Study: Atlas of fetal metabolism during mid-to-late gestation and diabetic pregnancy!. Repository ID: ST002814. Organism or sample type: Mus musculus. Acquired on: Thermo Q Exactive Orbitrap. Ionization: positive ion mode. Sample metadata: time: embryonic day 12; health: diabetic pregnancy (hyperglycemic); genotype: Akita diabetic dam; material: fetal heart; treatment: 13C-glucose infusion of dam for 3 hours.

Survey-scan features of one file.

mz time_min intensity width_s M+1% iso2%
183.1374 13.17 7.0e3 88 - -
135.0801 13.17 6.2e3 40 - -
238.0909 13.17 6.1e3 50 - -
137.0706 13.23 1.9e5 31 8 -
175.1452 13.23 6.4e4 17 - -
336.9137 13.23 1.3e4 20 - -
193.0012 13.23 1.2e4 341 - -
244.9320 13.23 1.2e4 102 - -
165.0670 13.23 1.1e4 419 - -
195.0645 13.23 8.8e3 463 - -
166.0858 13.23 7.4e3 302 - -
246.9211 13.23 7.3e3 44 - -
250.1792 13.23 7.2e3 231 - -
182.1171 13.23 6.2e3 27 - -
198.1484 13.23 5.5e3 285 - -
245.1488 13.23 5.3e3 34 - -
212.1296 13.28 5.5e4 31 - -
255.0966 13.28 1.7e4 41 - -
260.0096 13.28 7.1e3 244 - -
118.0723 13.28 6.3e3 294 - -
129.0656 13.28 5.4e3 55 - -
139.0175 13.34 1.3e5 592 - -
320.2167 13.34 3.4e4 48 - -
99.0555 13.34 6.5e3 110 - -
198.0066 13.34 5.8e3 109 - -
183.9742 13.34 5.2e3 190 - -
504.3217 13.45 7.2e3 21 - -
396.9143 13.45 4.6e3 34 - -
189.1638 13.51 1.2e4 17 - -
321.2201 13.51 1.1e4 38 - -
326.2369 13.51 9.4e3 44 - -
322.9089 13.51 8.5e3 92 - -
318.9375 13.51 6.5e3 34 - -
309.0927 13.51 6.1e3 31 - -
159.1011 13.51 5.1e3 35 - -
211.1161 13.57 3.7e4 28 - -
144.1127 13.57 2.0e4 28 - -
400.2222 13.57 1.2e4 24 - -
187.0958 13.57 7.8e3 450 - -
415.2094 13.57 5.7e3 31 - -
172.1087 13.57 4.6e3 38 - -
188.0265 13.57 4.1e3 28 - -
190.1312 13.63 3.2e4 28 - -
189.1250 13.63 1.6e4 24 - -
189.1057 13.63 1.4e4 21 - -
233.0979 13.63 1.2e4 24 - -
212.1199 13.63 1.1e4 44 - -
185.1166 13.63 1.0e4 491 - -
189.1226 13.63 8.4e3 95 - -
189.1480 13.63 7.7e3 156 - -
262.9060 13.63 6.4e3 152 - -
159.1236 13.63 5.3e3 69 - -
272.0318 13.63 5.1e3 49 - -
240.9241 13.63 4.3e3 38 - -
190.9568 13.63 4.3e3 87 - -
165.1018 13.63 4.2e3 34 - -
180.9035 13.69 7.7e3 292 - -
200.9674 13.69 6.8e3 214 - -
272.2574 13.69 5.9e3 121 - -
244.2261 13.69 5.6e3 41 - -
376.0162 13.69 5.4e3 31 - -
188.9572 13.69 4.8e3 59 - -
212.1260 13.74 3.7e4 17 - -
212.0130 13.74 2.7e4 24 - -
212.0722 13.74 1.6e4 86 - -
212.0806 13.80 2.5e4 302 - -
212.1385 13.80 1.3e4 35 - -
118.0504 13.80 4.5e3 24 - -
199.0142 13.80 4.1e3 49 - -
212.1150 13.86 2.0e4 65 - -
158.9215 13.86 8.2e3 284 - -
104.0824 13.86 3.9e3 17 - -
262.8871 13.92 1.2e5 28 - -
274.9582 13.92 1.1e5 28 - -
279.9136 13.92 6.9e4 28 - -
284.8690 13.92 6.6e4 28 - -
212.1293 13.92 4.3e4 35 - -
306.8508 13.92 2.5e4 28 - -
325.8953 13.92 2.2e4 24 - -
469.0189 13.92 1.7e4 24 - -
300.8427 13.92 1.1e4 24 - -
278.8609 13.92 1.0e4 21 - -
495.9560 13.92 9.9e3 24 - -
347.8771 13.92 6.3e3 28 - -
342.2007 13.92 6.1e3 48 - -
118.1004 13.92 5.1e3 31 - -
212.1080 13.97 2.0e4 278 19 -
473.9742 13.97 1.5e4 31 - -
212.0649 13.97 1.4e4 41 - -
360.9047 13.97 1.4e4 24 - -
212.0689 13.97 1.1e4 55 - -
328.8324 13.97 8.1e3 17 - -
259.9362 13.97 6.9e3 17 - -
316.9269 13.97 6.8e3 14 - -
270.1800 13.97 6.3e3 207 - -
382.8863 13.97 5.8e3 17 - -
366.9090 13.97 5.3e3 21 - -
218.1015 13.97 4.4e3 21 - -
320.9267 14.09 5.8e3 28 - -
288.2520 14.09 5.3e3 241 - -
323.1686 14.09 4.4e3 21 - -
241.0850 14.15 4.2e3 21 - -
187.1436 14.15 4.1e3 21 - -
415.2093 14.21 4.3e3 28 - -
161.9983 14.21 3.6e3 28 - -
212.0114 14.26 3.0e4 76 - -
177.0542 14.26 9.0e3 346 - -
416.8707 14.26 8.8e3 21 - -
405.8489 14.26 8.6e3 21 - -
553.9409 14.26 7.9e3 17 - -
138.0658 14.26 5.2e3 42 - -
221.0734 14.26 5.1e3 55 - -
244.2261 14.26 4.4e3 31 - -
337.8977 14.32 2.0e5 24 - -
354.9242 14.32 1.5e5 24 - -
342.8530 14.32 6.8e4 24 - -
359.8795 14.32 6.1e4 24 - -
364.8350 14.32 6.1e4 24 - -
386.8165 14.32 2.1e4 24 - -
400.8944 14.32 1.2e4 21 - -
548.9845 14.32 7.9e3 17 - -
212.1211 14.32 7.7e3 59 - -
396.8925 14.32 7.3e3 17 - -
462.8533 14.32 7.3e3 17 - -
408.7989 14.32 7.1e3 17 - -
380.8089 14.32 5.7e3 14 - -
118.0818 14.32 5.2e3 228 - -
153.0502 14.32 4.5e3 21 - -
154.0858 14.32 4.4e3 42 - -
94.0653 14.38 5.2e3 264 - -
399.8443 14.38 5.2e3 17 - -
213.1228 14.44 4.5e3 42 - -
80.0499 14.50 5.0e3 146 - -
274.2728 14.50 4.4e3 45 - -
159.1011 14.50 4.0e3 42 - -
92.0708 14.55 5.9e3 257 - -
240.9243 14.55 4.7e3 21 - -
143.0481 14.55 4.5e3 49 - -
213.1841 14.61 5.0e3 42 - -
118.0902 14.61 5.0e3 59 - -
234.0890 14.61 4.8e3 128 - -
195.9737 14.61 4.2e3 24 - -
142.9477 14.67 7.5e4 318 - -
222.1117 14.67 4.5e3 38 - -
395.9967 14.67 3.9e3 31 - -
163.0324 14.73 1.5e4 311 - -
125.0959 14.73 4.7e3 56 - -
406.2209 14.73 3.9e3 49 - -
212.0666 14.78 7.4e3 21 - -
110.0600 14.78 4.7e3 45 - -
118.0502 14.78 4.7e3 35 - -
156.1379 14.78 3.8e3 21 - -
239.9314 14.84 1.3e4 298 - -
497.8861 14.84 7.4e3 17 - -
496.8368 14.84 5.8e3 21 - -
277.0938 14.84 4.7e3 94 - -
179.1061 14.84 4.2e3 35 - -
434.8903 14.90 3.2e4 24 - -
417.8638 14.90 1.6e4 25 - -
439.8460 14.90 1.2e4 25 - -
222.9203 14.90 9.9e3 278 - -
444.8008 14.90 8.3e3 14 - -
232.1899 14.90 5.1e3 62 - -
194.0976 14.90 4.6e3 62 - -
165.0700 14.90 4.4e3 66 - -
242.9985 14.96 8.5e3 277 - -
198.0068 14.96 4.5e3 59 - -
153.0502 14.96 4.4e3 31 - -
212.0627 15.02 3.9e4 49 - -
272.0319 15.02 5.4e3 185 - -
251.0535 15.02 5.3e3 83 - -
354.0224 15.02 3.8e3 45 - -
201.1118 15.07 7.8e3 340 - -
142.9382 15.07 5.7e3 73 - -
186.9519 15.07 5.1e3 42 - -
88.0581 15.07 5.1e3 108 - -
141.0505 15.14 2.5e4 325 - -
91.0541 15.14 5.3e3 111 - -
161.9983 15.14 4.5e3 21 - -
234.0641 15.14 3.8e3 56 - -
212.1274 15.19 4.9e4 110 - -
209.0684 15.19 1.8e4 220 - -
197.0083 15.19 1.0e4 284 - -
201.9723 15.19 8.7e3 291 - -
201.1230 15.19 6.4e3 292 - -
213.1227 15.19 5.0e3 31 - -
223.9536 15.25 1.3e4 301 - -
212.0717 15.25 8.8e3 24 - -
179.0100 15.25 7.5e3 301 - -
211.8486 15.25 5.7e3 55 - -
110.0713 15.25 5.0e3 35 - -
226.9035 15.31 4.5e3 49 - -
545.9965 15.31 4.3e3 14 - -
120.1018 15.36 9.9e3 196 - -
202.0679 15.36 9.7e3 233 - -
141.1270 15.36 6.1e3 309 - -
221.0733 15.36 4.7e3 35 - -
154.0857 15.36 4.3e3 100 - -
353.2055 15.42 4.8e3 89 - -
108.0808 15.42 4.6e3 62 - -
124.0036 15.42 4.4e3 38 - -
145.1080 15.48 1.5e4 38 - -
134.0807 15.48 6.6e3 302 - -
140.0208 15.48 6.3e3 305 - -
183.1374 15.48 5.4e3 178 - -
118.0904 15.48 5.4e3 55 - -
188.0264 15.48 4.6e3 90 - -
212.1110 15.53 1.2e4 219 - -
220.9244 15.59 1.2e4 294 - -
212.0588 15.65 4.7e4 52 - -
340.0277 15.65 7.0e3 261 - -
252.0477 15.65 5.1e3 66 - -
250.1791 15.65 5.0e3 79 - -
376.8902 15.65 5.0e3 82 - -
177.0854 15.65 4.4e3 24 - -
91.0541 15.65 4.4e3 41 - -
214.1792 15.65 4.2e3 34 - -
216.1951 15.65 3.9e3 38 - -
212.1744 15.76 2.8e4 76 - -
291.0674 15.76 2.3e4 294 - -
274.0559 15.76 2.1e4 288 - -
212.0527 15.76 2.0e4 31 - -
78.9561 15.76 5.3e3 166 - -
423.1811 15.76 4.6e3 51 - -
242.9065 15.76 4.2e3 21 - -
212.1377 15.82 1.9e4 28 - -
212.1149 15.82 1.6e4 34 - -
104.0820 15.82 1.4e4 31 - -
375.9359 15.82 9.5e3 199 - -
118.0993 15.82 6.2e3 93 - -
536.1628 15.82 4.7e3 99 - -
195.9737 15.82 4.4e3 21 - -
298.2727 15.82 4.3e3 24 - -
217.9492 15.88 2.0e4 298 - -
253.9660 15.88 6.1e3 168 - -
376.0162 15.88 5.9e3 233 - -
331.9429 15.88 5.8e3 96 - -
129.0656 15.88 4.4e3 35 - -
190.1434 15.93 7.0e3 268 - -
130.0972 15.93 5.8e3 52 - -
227.1995 15.93 4.6e3 113 - -
125.0959 15.93 4.4e3 65 - -
212.0626 15.99 3.1e4 20 - -
275.0899 15.99 1.7e4 304 - -
116.1069 16.05 4.4e3 44 - -
445.0532 16.05 3.8e3 21 - -
153.0502 16.11 4.9e3 52 - -
304.9356 16.16 7.8e3 268 - -
163.0748 16.16 6.7e3 285 - -
175.9894 16.16 5.5e3 65 - -
159.1012 16.16 5.3e3 147 - -
161.9983 16.16 4.5e3 27 - -
122.0963 16.16 4.4e3 31 - -
198.9049 16.16 3.9e3 27 - -
212.0118 16.22 3.8e4 72 - -
240.0472 16.22 5.4e3 161 - -
297.2888 16.22 4.3e3 24 - -
103.0867 16.22 4.2e3 38 - -
186.1847 16.22 3.8e3 21 - -
261.9450 16.28 6.1e3 261 - -
156.1491 16.28 4.4e3 76 - -
377.9245 16.34 5.6e3 144 - -
128.0816 16.34 4.5e3 51 - -
91.0542 16.34 4.3e3 27 - -
157.0280 16.39 1.3e4 426 - -
239.1481 16.39 6.2e3 41 - -
212.0602 16.45 5.0e4 95 - -
137.9834 16.45 4.7e4 318 - -
254.0626 16.45 7.1e3 175 - -
150.0262 16.45 5.3e3 169 - -
164.1358 16.45 4.3e3 52 - -
355.9440 16.45 4.2e3 31 - -
97.9915 16.51 3.1e4 570 - -
346.9804 16.51 1.1e4 182 - -
212.1209 16.51 1.0e4 65 - -
212.9850 16.51 4.8e3 24 - -
118.0904 16.51 4.3e3 27 - -
198.0004 16.56 3.4e4 192 - -
290.0334 16.56 2.2e4 285 - -
271.0893 16.56 6.9e3 161 - -
277.9565 16.56 6.6e3 182 - -
280.9827 16.56 6.6e3 220 - -
337.9391 16.56 5.0e3 79 - -
226.1791 16.56 4.8e3 99 - -
304.9859 16.56 4.5e3 31 - -
258.1186 16.62 6.3e4 51 11 -
374.9019 16.62 1.4e4 185 - -
247.9818 16.62 8.5e3 189 - -
124.0410 16.62 6.1e3 176 - -
216.0474 16.62 6.0e3 164 - -
432.8852 16.62 5.2e3 117 - -
297.9589 16.68 2.9e4 206 - -
251.9772 16.68 1.5e4 182 - -
245.0191 16.68 6.0e3 154 - -
217.0064 16.68 5.1e3 24 - -
182.1171 16.68 4.2e3 24 - -
250.9933 16.73 2.2e4 158 - -
351.9359 16.73 1.6e4 189 - -
274.9430 16.73 1.4e4 171 - -
260.9967 16.73 1.0e4 168 - -
378.8991 16.73 9.0e3 192 - -
294.0549 16.73 8.8e3 178 - -
122.0061 16.79 2.8e4 311 - -
96.9575 16.79 1.4e4 311 - -
418.8915 16.79 1.1e4 185 - -
450.0089 16.79 8.4e3 192 - -
269.0034 16.79 7.7e3 175 - -
162.0701 16.79 7.5e3 233 - -
189.1224 16.79 4.9e3 92 - -
195.9767 16.79 4.4e3 34 - -
197.0163 16.85 6.4e4 199 - -
274.9928 16.85 2.0e4 196 - -
300.9220 16.85 9.6e3 188 - -
199.9794 16.85 7.0e3 175 - -
142.9382 16.85 5.1e3 88 - -
370.9805 16.85 4.9e3 151 - -
251.0536 16.85 4.8e3 34 - -
252.0478 16.85 4.8e3 95 - -
219.9821 16.90 4.1e4 219 - -
174.0004 16.90 1.5e4 182 - -
173.0164 16.90 1.5e4 171 - -
199.9952 16.90 1.4e4 182 - -
239.9632 16.90 6.9e3 251 - -
199.9895 16.90 6.9e3 200 - -
300.1934 16.90 6.2e3 165 - -
219.9705 16.90 6.1e3 109 - -
124.0410 16.90 5.8e3 54 - -
100.0395 16.90 4.7e3 71 - -
545.9965 16.90 4.7e3 85 - -
284.2936 16.90 4.5e3 27 - -
165.0699 16.90 4.4e3 58 - -
445.0535 16.90 4.2e3 34 - -
212.1302 16.96 4.9e4 37 - -
212.0136 16.96 2.0e4 47 - -
120.0235 16.96 1.1e4 191 - -
196.9663 16.96 1.1e4 199 - -
180.0023 16.96 9.4e3 130 - -
102.0130 16.96 6.4e3 171 - -
189.1480 16.96 5.1e3 41 - -
212.3410 16.96 5.1e3 37 - -
91.0540 16.96 4.9e3 34 - -
125.0959 16.96 4.7e3 75 - -
118.0498 16.96 4.5e3 71 - -
314.1781 16.96 3.7e3 37 - -
143.0392 17.02 1.3e5 251 5 -
164.0913 17.02 8.3e3 309 - -
223.9792 17.02 5.1e3 134 - -
257.9665 17.02 4.9e3 75 - -
153.0502 17.02 4.4e3 30 - -
221.0163 17.07 1.2e4 298 - -
156.0022 17.07 9.1e3 154 - -
256.9824 17.07 6.8e3 161 - -
143.0699 17.07 5.8e3 279 - -
155.9897 17.07 5.4e3 99 - -
376.8901 17.07 5.1e3 27 - -
230.1740 17.07 4.8e3 55 - -
174.0129 17.07 4.6e3 78 - -
203.9930 17.07 4.6e3 106 - -
388.1949 17.07 4.3e3 31 - -
273.9590 17.13 4.0e4 188 - -
359.9205 17.13 5.9e3 150 - -
212.1354 17.19 2.3e4 34 - -
233.9668 17.19 9.0e3 171 - -
463.1449 17.19 5.3e3 20 - -
108.0808 17.19 5.3e3 68 - -
255.2312 17.19 5.0e3 20 - -
321.9116 17.19 5.0e3 61 - -
205.1178 17.19 4.4e3 20 - -
215.9727 17.25 1.7e4 171 - -
178.9024 17.25 5.1e3 206 - -
212.1770 17.30 3.6e4 34 - -
340.9143 17.30 2.0e4 164 - -
212.0682 17.30 7.6e3 27 - -
121.9729 17.30 4.6e3 37 - -
128.0816 17.30 4.6e3 34 - -
343.8934 17.30 4.6e3 24 - -
216.1952 17.30 4.2e3 47 - -
282.9241 17.30 4.1e3 24 - -
222.9455 17.41 8.2e3 178 - -
234.0890 17.41 4.4e3 92 - -
212.1145 17.47 1.9e4 44 - -
178.9681 17.47 1.4e4 129 - -
356.0046 17.47 1.4e4 282 - -
212.0712 17.47 1.2e4 51 - -
126.0523 17.47 9.6e3 219 - -
384.9038 17.47 8.0e3 168 - -
78.9561 17.47 6.2e3 102 - -
239.1481 17.47 5.9e3 47 - -
238.8977 17.53 9.0e3 272 - -
278.9269 17.53 7.7e3 88 - -
195.9766 17.53 5.4e3 31 - -
314.0481 17.53 4.7e3 116 - -
110.0600 17.53 4.3e3 37 - -
162.9285 17.58 4.5e4 244 - -
120.9721 17.58 4.0e4 275 - -
195.9822 17.58 3.2e4 195 - -
296.9249 17.58 2.7e4 181 - -
136.9494 17.58 2.4e4 247 - -
215.0757 17.58 1.2e4 318 - -
198.9611 17.58 8.7e3 105 - -
